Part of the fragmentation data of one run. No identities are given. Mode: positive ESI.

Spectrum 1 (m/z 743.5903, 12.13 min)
{"x": [111.1159, 141.0775, 226.9464, 272.1729, 325.8907, 441.3369, 441.3678, 442.3467, 511.7436, 537.9268, 675.4203, 739.5950, 740.5800, 741.4901, 741.5290, 741.5940, 741.6633, 743.5851], "int": [10, 9, 12, 10, 9, 13, 10, 13, 10, 9, 9, 15, 26, 23, 18, 20, 13, 100]}

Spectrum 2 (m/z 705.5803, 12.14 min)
{"x": [158.9643, 226.9476, 290.2468, 291.2513, 401.9359, 430.9130, 431.9240, 495.2673, 499.8987, 551.3276, 607.3787, 641.3743, 663.4445, 687.5637, 688.5641, 689.5824, 702.5495, 705.5780], "int": [14, 18, 46, 14, 13, 14, 7, 11, 8, 8, 8, 8, 13, 100, 25, 18, 7, 11]}

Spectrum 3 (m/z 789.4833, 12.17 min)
{"x": [226.9494, 325.2346, 326.2473, 353.2621, 449.3501, 494.5543, 549.3630, 563.4612, 564.4668, 565.4641, 698.9462, 785.0832, 785.4673, 785.5273, 786.5068, 787.4121, 787.5753, 789.4802], "int": [16, 21, 13, 13, 9, 21, 10, 66, 20, 10, 9, 9, 11, 11, 10, 14, 14, 100]}

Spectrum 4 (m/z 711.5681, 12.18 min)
{"x": [121.1025, 200.9565, 203.1234, 226.9460, 311.2056, 403.9405, 415.3291, 416.3349, 417.3420, 439.2007, 475.8011, 497.2579, 607.3782, 663.4417, 664.4501, 708.5329, 709.5038, 711.5607], "int": [10, 9, 10, 10, 12, 9, 42, 19, 10, 14, 9, 9, 9, 11, 11, 12, 11, 100]}

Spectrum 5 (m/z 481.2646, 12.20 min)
{"x": [120.1386, 149.0247, 155.0639, 178.9929, 288.7521, 317.0779, 374.9329, 381.4429, 425.2509, 439.1570, 441.3015, 464.5084, 474.7991, 478.8103, 479.2151, 479.4856, 479.5295, 481.2606], "int": [7, 7, 7, 9, 7, 6, 7, 9, 9, 7, 26, 6, 6, 6, 6, 8, 6, 100]}

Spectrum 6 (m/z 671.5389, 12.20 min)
{"x": [107.0889, 108.0777, 154.0420, 226.9524, 228.8729, 265.9634, 345.1951, 368.9719, 390.2484, 396.0596, 401.9366, 406.3364, 442.3568, 662.0620, 668.4058, 668.5162, 669.4285, 671.5325], "int": [6, 5, 9, 10, 6, 6, 5, 6, 5, 6, 12, 6, 10, 6, 12, 7, 6, 100]}

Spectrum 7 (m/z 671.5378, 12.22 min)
{"x": [125.0461, 136.1125, 158.9629, 186.0810, 226.9469, 301.2115, 317.2605, 390.2411, 401.9348, 442.3470, 495.4617, 537.9073, 668.4016, 668.5549, 669.4329, 669.5663, 669.6455, 671.5398], "int": [5, 5, 7, 6, 9, 5, 6, 11, 7, 10, 7, 5, 11, 7, 8, 7, 8, 100]}

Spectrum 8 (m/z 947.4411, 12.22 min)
{"x": [226.9498, 232.9474, 285.1352, 310.1996, 345.0183, 362.9245, 441.2958, 555.2418, 583.2499, 584.2630, 786.3070, 811.4597, 812.4612, 813.4651, 879.4458, 901.4344, 902.4244, 947.4356], "int": [12, 17, 12, 10, 9, 16, 23, 9, 16, 9, 9, 100, 38, 17, 31, 26, 10, 52]}

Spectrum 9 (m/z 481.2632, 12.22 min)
{"x": [137.1128, 177.1092, 226.9444, 242.2885, 251.1255, 265.9599, 304.9813, 411.2384, 434.3041, 440.1522, 441.2950, 442.3067, 458.9238, 461.9389, 478.5282, 479.4707, 479.5288, 481.2617], "int": [5, 6, 5, 5, 5, 7, 6, 5, 5, 5, 20, 5, 7, 5, 5, 5, 9, 100]}

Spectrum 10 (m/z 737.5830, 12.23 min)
{"x": [119.0702, 129.1013, 177.0786, 226.9517, 265.9632, 296.9401, 362.9270, 411.2303, 441.3480, 442.3469, 455.3273, 456.3316, 498.8952, 672.5391, 725.4668, 734.5740, 735.4016, 737.5789], "int": [5, 5, 6, 9, 5, 5, 6, 4, 25, 10, 11, 7, 10, 7, 5, 5, 5, 100]}

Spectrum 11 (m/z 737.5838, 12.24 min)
{"x": [134.1024, 226.9506, 362.9282, 373.3173, 430.9077, 441.3456, 442.3459, 455.3233, 456.3257, 457.3653, 469.9290, 711.7828, 716.5164, 727.3115, 733.5820, 735.4785, 735.5601, 737.5775], "int": [8, 10, 14, 9, 14, 17, 13, 25, 23, 8, 9, 7, 8, 9, 15, 12, 8, 100]}

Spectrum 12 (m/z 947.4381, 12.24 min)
{"x": [226.9526, 265.9582, 363.3254, 441.2922, 442.2935, 494.5542, 550.2472, 555.2218, 583.2512, 811.4556, 812.4602, 813.4584, 814.4672, 879.4495, 880.4510, 901.4410, 902.4333, 947.4370], "int": [18, 13, 11, 21, 11, 10, 10, 14, 15, 100, 31, 15, 21, 21, 12, 18, 11, 45]}

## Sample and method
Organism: Cyanobacteria
Acquired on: maXis
Preparation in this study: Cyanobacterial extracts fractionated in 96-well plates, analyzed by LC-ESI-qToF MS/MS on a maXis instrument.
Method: LC-ESI-qToF MS/MS, maXis
Data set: Cyanobacteria
MassIVE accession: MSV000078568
